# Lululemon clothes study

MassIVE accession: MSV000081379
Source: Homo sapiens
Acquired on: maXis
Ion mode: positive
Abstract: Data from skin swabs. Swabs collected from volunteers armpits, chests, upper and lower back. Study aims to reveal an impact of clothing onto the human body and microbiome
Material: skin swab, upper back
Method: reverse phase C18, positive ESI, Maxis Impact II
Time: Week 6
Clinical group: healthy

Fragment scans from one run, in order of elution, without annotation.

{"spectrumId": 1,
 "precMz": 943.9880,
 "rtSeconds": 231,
 "peaks": [[253.0786, 15], [410.1288, 15], [451.5016, 19], [462.1040, 18], [476.1828, 14], [541.1458, 16], [652.3010, 15], [658.6999, 19], [792.4116, 14], [817.4690, 14], [847.7975, 14], [918.3915, 20], [930.8356, 27], [943.9952, 100]]}

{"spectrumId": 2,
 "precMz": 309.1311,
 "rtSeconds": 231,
 "peaks": [[105.0686, 12], [108.0452, 12], [125.0950, 11], [160.0605, 16], [167.0692, 11], [184.1142, 17], [231.0515, 13], [251.1623, 13], [254.9226, 16], [267.1321, 12], [269.9124, 12], [293.2121, 15], [307.1516, 14], [309.1310, 100]]}

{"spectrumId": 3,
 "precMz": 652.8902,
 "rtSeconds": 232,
 "peaks": [[103.0797, 67], [133.0764, 65], [206.1375, 92], [221.1404, 79], [243.1539, 67], [252.1543, 71], [283.1750, 62], [287.1466, 69], [318.1614, 71], [387.1255, 79], [485.2898, 94], [500.7227, 100], [600.7741, 73], [652.8977, 88]]}

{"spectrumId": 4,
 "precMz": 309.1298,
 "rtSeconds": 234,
 "peaks": [[125.0950, 44], [129.0730, 18], [205.0323, 16], [218.8658, 8], [229.0759, 12], [233.0931, 10], [273.1644, 16], [286.9508, 22], [291.1084, 7], [302.9627, 20], [307.1401, 11], [309.1325, 100]]}

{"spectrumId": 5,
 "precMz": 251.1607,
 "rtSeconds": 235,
 "peaks": [[169.1217, 11], [184.1059, 10], [191.1489, 12], [191.9372, 12], [209.9490, 8], [216.1841, 12], [217.0781, 11], [221.0721, 8], [227.9168, 9], [240.1107, 9], [243.1133, 9], [245.1015, 9], [247.0102, 11], [251.1609, 100]]}

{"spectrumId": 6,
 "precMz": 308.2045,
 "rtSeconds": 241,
 "peaks": [[81.1068, 65], [153.0883, 50], [171.0957, 50], [171.1399, 52], [173.1125, 58], [206.0800, 71], [209.1187, 58], [227.1447, 60], [243.0418, 100], [246.8693, 56], [256.1096, 60], [259.0725, 62], [273.1711, 96], [289.1509, 50]]}

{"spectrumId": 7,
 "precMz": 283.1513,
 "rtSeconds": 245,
 "peaks": [[155.0834, 22], [168.9820, 12], [211.0875, 13], [211.1078, 22], [267.1971, 15], [281.1744, 13], [283.1507, 100]]}

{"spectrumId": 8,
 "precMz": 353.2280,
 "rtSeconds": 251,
 "peaks": [[125.0862, 15], [170.0945, 12], [223.0131, 13], [232.1821, 14], [245.0645, 17], [251.1246, 18], [274.1860, 12], [293.2089, 13], [326.9565, 15], [333.1213, 19], [333.1756, 12], [351.1741, 13], [351.2086, 15], [353.2297, 100]]}

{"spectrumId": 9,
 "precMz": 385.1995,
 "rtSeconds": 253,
 "peaks": [[153.0540, 14], [216.8847, 11], [232.1152, 12], [244.1891, 11], [261.1767, 10], [268.1551, 12], [269.1703, 12], [292.1083, 17], [323.0859, 11], [323.2076, 12], [327.8860, 12], [375.1820, 12], [383.1625, 13], [385.2000, 100]]}

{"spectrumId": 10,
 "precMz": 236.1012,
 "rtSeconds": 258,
 "peaks": [[97.1003, 54], [98.0968, 61], [107.0841, 48], [183.0268, 57], [189.1080, 100], [190.1153, 72], [196.9218, 48], [209.0499, 63], [217.1379, 39], [217.1928, 41], [218.1212, 52], [218.1507, 63], [218.9072, 46], [227.0610, 80]]}

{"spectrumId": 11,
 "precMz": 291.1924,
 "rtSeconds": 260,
 "peaks": [[136.0752, 14], [161.0547, 18], [187.1149, 15], [189.0897, 20], [195.9253, 17], [198.0888, 15], [204.0953, 14], [226.1316, 24], [232.8865, 19], [235.1347, 15], [245.1392, 18], [256.1323, 14], [289.1208, 20], [291.1896, 100]]}

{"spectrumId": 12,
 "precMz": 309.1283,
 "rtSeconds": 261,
 "peaks": [[117.0908, 10], [149.0085, 13], [150.9817, 13], [163.1210, 15], [194.9120, 19], [199.0345, 11], [230.9213, 15], [237.1177, 18], [282.9874, 13], [284.9203, 22], [289.0937, 12], [307.1018, 9], [307.1472, 11], [309.1294, 100]]}

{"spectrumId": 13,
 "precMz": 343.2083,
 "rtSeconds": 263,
 "peaks": [[154.0684, 19], [163.0804, 23], [168.0721, 26], [199.0908, 17], [238.2170, 24], [239.9198, 17], [240.2233, 17], [249.0901, 22], [268.1488, 23], [271.0360, 27], [282.9842, 25], [306.9066, 17], [324.1322, 19], [343.2076, 100]]}

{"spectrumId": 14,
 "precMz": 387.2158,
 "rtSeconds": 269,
 "peaks": [[139.0483, 7], [187.0275, 7], [238.0474, 7], [282.1701, 6], [289.1914, 6], [290.1777, 9], [300.2267, 7], [317.0394, 6], [334.8602, 10], [350.8741, 7], [353.9509, 8], [371.2400, 7], [372.1902, 8], [387.2165, 100]]}

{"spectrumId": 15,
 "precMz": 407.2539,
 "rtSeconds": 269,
 "peaks": [[125.0948, 8], [129.0525, 14], [139.0495, 14], [140.0552, 9], [205.0093, 8], [245.1245, 9], [251.9516, 9], [263.9967, 9], [271.0977, 9], [312.8937, 8], [387.2293, 8], [405.1544, 10], [405.2426, 8], [407.2513, 100]]}

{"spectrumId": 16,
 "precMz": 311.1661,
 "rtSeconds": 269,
 "peaks": [[93.0680, 21], [123.0430, 26], [200.9267, 22], [235.1283, 20], [235.8923, 25], [293.1035, 17], [293.1434, 17], [294.1092, 19], [294.2151, 20], [295.1894, 18], [300.8965, 21], [309.1303, 30], [309.2000, 22], [311.1643, 100]]}

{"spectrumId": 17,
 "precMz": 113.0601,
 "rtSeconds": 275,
 "peaks": [[113.0598, 100], [113.1064, 4], [113.2271, 2], [113.4328, 3]]}

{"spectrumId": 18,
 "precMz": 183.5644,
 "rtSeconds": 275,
 "peaks": [[115.1081, 33], [124.9897, 100], [143.0025, 48], [146.0167, 40], [154.9595, 33], [159.9671, 85], [163.0293, 51], [172.0545, 58], [172.0768, 44], [172.1473, 35], [174.0608, 51], [179.0228, 71], [181.0595, 84], [182.0394, 44]]}

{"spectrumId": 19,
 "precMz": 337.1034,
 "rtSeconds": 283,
 "peaks": [[131.0874, 17], [165.0824, 20], [223.0898, 21], [234.8747, 21], [250.9913, 20], [286.9738, 25], [293.1569, 23], [308.9045, 18], [327.1536, 22], [328.8812, 18], [330.3781, 23], [335.1807, 44], [335.2193, 25], [337.1063, 100]]}

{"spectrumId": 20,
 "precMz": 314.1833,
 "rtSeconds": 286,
 "peaks": [[99.9875, 19], [137.1273, 31], [149.0598, 68], [150.0679, 21], [202.8710, 21], [203.0611, 22], [249.1745, 19], [250.1943, 27], [250.2573, 19], [259.8973, 21], [277.9048, 19], [280.2069, 23], [280.2603, 41], [314.1834, 100]]}

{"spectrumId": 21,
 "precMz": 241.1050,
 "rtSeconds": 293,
 "peaks": [[113.0586, 47], [127.1121, 33], [155.1032, 21], [165.0853, 32], [165.9795, 20], [182.0984, 36], [199.9992, 14], [209.0267, 13], [241.1081, 100]]}

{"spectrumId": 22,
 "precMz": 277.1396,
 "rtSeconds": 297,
 "peaks": [[113.0979, 16], [133.0582, 22], [133.1019, 5], [134.0594, 21], [173.1180, 19], [217.1282, 23], [223.0279, 30], [225.1325, 22], [239.0321, 13], [248.1730, 17], [258.2530, 11], [265.1049, 23], [277.1376, 100]]}

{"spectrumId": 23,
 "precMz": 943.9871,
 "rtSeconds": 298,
 "peaks": [[219.0547, 11], [301.0977, 13], [434.6554, 17], [435.2534, 13], [473.9738, 14], [633.5981, 11], [647.6407, 21], [664.7095, 11], [695.2531, 11], [755.2537, 12], [806.6475, 14], [836.2697, 20], [924.1104, 12], [943.9910, 100]]}

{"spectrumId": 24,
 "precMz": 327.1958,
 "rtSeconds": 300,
 "peaks": [[95.0168, 22], [95.0517, 21], [98.9864, 21], [107.0848, 22], [137.1273, 22], [174.9940, 44], [198.1477, 22], [251.0015, 34], [260.8486, 36], [293.2088, 21], [307.0775, 30], [308.8983, 24], [309.2099, 26], [327.1993, 100]]}

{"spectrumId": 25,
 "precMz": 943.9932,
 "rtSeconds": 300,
 "peaks": [[139.0556, 23], [264.1978, 18], [277.1054, 16], [370.0616, 16], [446.2151, 22], [640.6099, 16], [666.5279, 22], [744.9340, 25], [750.9850, 20], [761.7197, 17], [792.5408, 18], [847.9486, 17], [941.5723, 25], [944.0010, 100]]}

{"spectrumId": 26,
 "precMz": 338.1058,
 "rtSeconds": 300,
 "peaks": [[109.0640, 79], [129.0527, 45], [219.1725, 53], [242.9553, 76], [247.1733, 63], [247.1983, 71], [253.0723, 100], [258.8903, 47], [272.8750, 50], [293.1338, 84], [336.1631, 37]]}

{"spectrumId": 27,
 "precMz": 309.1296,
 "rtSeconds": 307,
 "peaks": [[113.1318, 7], [139.0416, 6], [170.0634, 8], [177.0788, 8], [196.0732, 6], [219.0282, 8], [227.1151, 6], [245.0801, 6], [281.2148, 8], [286.1084, 10], [287.0186, 10], [290.2056, 6], [291.8975, 8], [309.1315, 100]]}

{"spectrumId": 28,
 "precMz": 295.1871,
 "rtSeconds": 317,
 "peaks": [[121.0937, 14], [137.0805, 15], [189.1606, 16], [190.0381, 15], [201.0735, 9], [230.8756, 14], [233.2206, 13], [258.0542, 11], [263.0851, 11], [277.0486, 8], [277.1414, 11], [277.2142, 10], [293.0481, 15], [295.1880, 100]]}

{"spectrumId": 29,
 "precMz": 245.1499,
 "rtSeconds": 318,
 "peaks": [[124.0859, 42], [144.1074, 19], [183.1750, 16], [192.8489, 17], [204.9127, 21], [217.1399, 17], [245.1509, 100]]}

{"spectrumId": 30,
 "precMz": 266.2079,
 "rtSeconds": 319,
 "peaks": [[109.1015, 11], [266.2083, 100]]}

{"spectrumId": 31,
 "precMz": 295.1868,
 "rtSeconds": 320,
 "peaks": [[95.0809, 69], [149.0914, 50], [168.9331, 100], [177.1584, 88], [248.1262, 81], [249.8797, 78], [255.0819, 88], [273.7873, 56], [277.2250, 100], [279.1948, 47], [285.1695, 84]]}

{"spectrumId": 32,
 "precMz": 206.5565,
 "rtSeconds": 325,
 "peaks": [[90.9459, 21], [105.0333, 100], [106.0466, 26], [132.9709, 18], [143.0836, 28], [144.0978, 17], [153.9743, 22], [161.0445, 22], [164.9855, 29], [188.0368, 21], [194.9703, 18], [195.0424, 33], [197.0126, 27], [204.0508, 21]]}

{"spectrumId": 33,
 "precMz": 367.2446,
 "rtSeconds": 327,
 "peaks": [[101.0537, 24], [105.0319, 24], [151.0871, 17], [165.0650, 23], [171.1194, 15], [242.1552, 18], [255.2599, 17], [280.2672, 15], [302.1560, 19], [304.2366, 16], [331.2629, 14], [363.1792, 14], [365.1325, 25], [367.2446, 100]]}

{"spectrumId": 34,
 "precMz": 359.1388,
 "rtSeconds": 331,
 "peaks": [[111.0802, 23], [138.0594, 22], [163.0524, 29], [190.9509, 23], [208.9750, 30], [212.9202, 30], [341.1278, 100], [341.1692, 24], [342.1226, 22], [343.0994, 22], [343.1252, 30], [357.1847, 22], [357.2464, 37], [359.1406, 42]]}

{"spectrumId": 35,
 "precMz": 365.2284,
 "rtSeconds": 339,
 "peaks": [[90.9724, 15], [111.0779, 11], [120.0331, 12], [141.1226, 10], [155.1056, 15], [209.1532, 12], [234.1065, 14], [325.0789, 17], [329.2248, 10], [337.1645, 20], [346.2379, 13], [349.1790, 11], [356.2064, 14], [365.2278, 100]]}

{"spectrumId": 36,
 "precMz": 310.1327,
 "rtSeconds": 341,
 "peaks": [[106.9508, 62], [142.9406, 84], [205.0380, 60], [211.1511, 48], [238.9949, 64], [261.1443, 54], [263.0917, 54], [265.8867, 54], [275.1560, 52], [283.3390, 50], [291.0471, 42], [293.1505, 54], [293.2187, 46], [310.1356, 100]]}

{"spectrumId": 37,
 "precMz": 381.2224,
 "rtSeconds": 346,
 "peaks": [[99.0439, 22], [158.0789, 24], [190.9511, 29], [207.0966, 24], [227.1362, 24], [232.0669, 21], [249.0996, 22], [281.1047, 33], [319.1536, 22], [340.0486, 24], [349.2244, 26], [363.1451, 29], [364.2579, 22], [381.2221, 100]]}

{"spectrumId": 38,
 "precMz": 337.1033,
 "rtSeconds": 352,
 "peaks": [[105.0298, 17], [109.1014, 15], [131.0011, 18], [175.1151, 19], [190.8601, 15], [203.1788, 15], [225.0817, 13], [259.1595, 14], [261.1799, 15], [286.9712, 15], [317.1960, 15], [319.0146, 19], [335.1779, 16], [337.1054, 100]]}

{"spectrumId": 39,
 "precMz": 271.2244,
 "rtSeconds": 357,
 "peaks": [[97.0659, 81], [109.0972, 67], [115.1123, 52], [123.1205, 48], [208.8540, 24], [229.0126, 50], [233.1965, 81], [234.2011, 38], [235.1652, 45], [235.1950, 81], [253.1862, 79], [253.2178, 43], [254.2171, 100], [256.0939, 62]]}

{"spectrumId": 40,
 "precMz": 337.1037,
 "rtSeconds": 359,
 "peaks": [[121.0982, 20], [129.0572, 18], [152.0775, 24], [175.0967, 32], [219.0574, 13], [219.2108, 21], [303.1917, 22], [315.1634, 25], [334.8753, 11], [335.2199, 29], [335.2617, 17], [337.1059, 100]]}

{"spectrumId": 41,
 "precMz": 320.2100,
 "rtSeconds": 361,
 "peaks": [[112.0269, 59], [167.0242, 18], [209.1877, 28], [211.2003, 17], [216.1178, 28], [223.0494, 50], [227.2108, 16], [241.0807, 17], [262.0558, 17], [265.1490, 16], [283.1536, 34], [301.1644, 40], [301.2354, 16], [320.2148, 100]]}

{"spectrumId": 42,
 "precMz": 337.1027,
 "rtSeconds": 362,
 "peaks": [[111.0822, 17], [127.0784, 23], [210.1222, 15], [237.1758, 15], [280.8738, 20], [289.1679, 16], [290.3477, 16], [301.1697, 23], [303.2122, 15], [321.2591, 18], [335.1849, 15], [335.2243, 21], [335.2615, 17], [337.1049, 100]]}

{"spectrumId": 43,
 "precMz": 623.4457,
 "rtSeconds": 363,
 "peaks": [[302.0591, 26], [311.1919, 25], [320.7173, 26], [323.2176, 100], [337.1049, 29], [337.2325, 23], [365.1288, 25], [412.9896, 23], [418.1699, 23], [475.7357, 30], [547.3952, 24], [559.4022, 25], [595.9083, 25], [621.3069, 21]]}

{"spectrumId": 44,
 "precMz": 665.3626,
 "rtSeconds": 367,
 "peaks": [[112.0837, 10], [197.0533, 10], [243.1013, 9], [313.0319, 9], [363.2134, 10], [365.1372, 100], [366.1436, 38], [367.1375, 11], [369.1813, 12], [476.2006, 9], [576.8842, 10], [647.6205, 10], [663.4039, 19], [665.3644, 9]]}

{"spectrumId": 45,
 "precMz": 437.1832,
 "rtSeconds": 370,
 "peaks": [[226.9406, 19], [243.1575, 20], [262.1717, 19], [287.1848, 19], [331.2097, 19], [339.2586, 18], [341.2827, 18], [353.3293, 22], [365.1584, 20], [373.2214, 31], [383.0801, 18], [385.1526, 19], [402.1777, 31], [437.1864, 100]]}

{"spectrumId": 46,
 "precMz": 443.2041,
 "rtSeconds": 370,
 "peaks": [[142.9399, 15], [193.0561, 13], [312.9114, 11], [337.1601, 12], [344.8496, 10], [363.2467, 10], [402.1687, 14], [403.0768, 16], [405.1826, 10], [415.0024, 12], [423.3322, 12], [429.1912, 11], [441.1764, 14], [443.2076, 100]]}

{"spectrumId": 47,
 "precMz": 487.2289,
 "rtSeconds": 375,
 "peaks": [[161.1000, 14], [177.0891, 10], [221.1520, 9], [263.1769, 11], [283.1010, 10], [316.2565, 10], [330.1759, 9], [340.8673, 12], [372.2596, 11], [383.1466, 10], [407.3263, 10], [410.2212, 11], [485.2928, 13], [487.2268, 100]]}

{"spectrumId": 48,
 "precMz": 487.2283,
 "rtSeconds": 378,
 "peaks": [[109.0680, 15], [143.0859, 19], [239.1489, 16], [315.8777, 14], [334.3978, 17], [349.8269, 18], [363.8165, 15], [407.3342, 49], [414.8648, 22], [430.1740, 14], [438.1743, 17], [461.1238, 17], [485.2836, 17], [487.2280, 100]]}

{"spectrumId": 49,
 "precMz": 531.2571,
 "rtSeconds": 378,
 "peaks": [[119.0903, 11], [177.1236, 12], [196.1008, 14], [277.9013, 15], [318.9147, 14], [320.2248, 12], [341.2351, 12], [415.2827, 22], [428.2760, 12], [451.4843, 14], [479.1813, 15], [498.4433, 12], [529.3434, 35], [531.2564, 100]]}

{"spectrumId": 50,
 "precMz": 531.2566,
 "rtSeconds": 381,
 "peaks": [[83.0846, 18], [89.0594, 24], [131.0765, 16], [179.1200, 18], [257.2493, 16], [271.1608, 16], [323.1078, 16], [344.2295, 16], [347.2573, 18], [395.9885, 19], [431.9527, 15], [499.0714, 20], [529.3483, 28], [531.2588, 100]]}

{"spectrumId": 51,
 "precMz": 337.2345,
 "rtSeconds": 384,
 "peaks": [[133.1042, 10], [337.2335, 100]]}

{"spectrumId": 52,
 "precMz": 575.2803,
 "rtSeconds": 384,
 "peaks": [[133.0858, 12], [144.1050, 11], [181.1189, 10], [221.1374, 13], [237.1178, 11], [239.0875, 12], [258.2530, 11], [261.1091, 10], [273.2469, 11], [275.1265, 10], [347.2210, 13], [456.3258, 11], [468.2505, 13], [575.2833, 100]]}

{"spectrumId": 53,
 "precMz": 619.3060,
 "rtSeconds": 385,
 "peaks": [[247.9377, 13], [264.1427, 11], [307.7931, 11], [350.2370, 11], [355.0350, 9], [374.8117, 11], [413.9772, 8], [454.2393, 9], [455.3358, 9], [499.3531, 19], [500.3618, 30], [515.3148, 10], [539.3220, 15], [619.3092, 100]]}

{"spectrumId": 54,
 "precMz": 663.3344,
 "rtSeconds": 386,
 "peaks": [[121.1091, 4], [157.0813, 6], [181.0894, 4], [265.1017, 4], [327.1219, 5], [365.1422, 4], [455.2203, 5], [455.3308, 6], [543.3859, 16], [544.3874, 6], [563.3983, 7], [583.4430, 5], [659.3134, 4], [663.3395, 100]]}

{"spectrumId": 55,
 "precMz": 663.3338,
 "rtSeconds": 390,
 "peaks": [[153.0565, 18], [181.1163, 12], [275.0703, 15], [298.3255, 14], [317.2067, 12], [356.7596, 15], [393.9932, 12], [399.3637, 14], [438.1997, 13], [475.9048, 16], [484.8482, 13], [525.3771, 16], [583.4362, 14], [663.3370, 100]]}

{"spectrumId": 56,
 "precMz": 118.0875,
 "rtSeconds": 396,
 "peaks": [[116.9702, 21], [118.0625, 18], [118.0876, 100]]}

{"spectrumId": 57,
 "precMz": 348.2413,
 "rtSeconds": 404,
 "peaks": [[109.0971, 59], [112.0287, 46], [126.1350, 50], [181.0759, 62], [223.0475, 54], [230.1336, 46], [237.2209, 100], [245.0735, 48], [283.7011, 48], [293.1710, 64], [311.1793, 59], [311.2595, 46], [329.1989, 50], [348.2401, 95]]}

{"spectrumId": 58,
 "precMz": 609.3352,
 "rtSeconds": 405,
 "peaks": [[287.2480, 22], [294.2088, 24], [297.2534, 25], [299.1655, 23], [311.2370, 27], [325.1656, 25], [351.2405, 31], [414.4192, 26], [458.2210, 23], [458.7711, 22], [604.1716, 22], [607.3300, 40], [607.3910, 31], [609.3428, 100]]}

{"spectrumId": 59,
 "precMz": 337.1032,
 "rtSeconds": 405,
 "peaks": [[85.1024, 46], [152.1193, 12], [213.1644, 48], [245.0831, 50], [279.1912, 62], [291.1935, 65], [293.1679, 52], [293.2122, 48], [333.1975, 46], [335.1780, 100], [335.2546, 40]]}

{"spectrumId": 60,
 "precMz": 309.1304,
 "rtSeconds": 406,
 "peaks": [[136.0821, 13], [200.8535, 13], [231.1725, 13], [252.1890, 11], [269.1571, 15], [292.2511, 11], [307.2273, 12], [309.1306, 100]]}
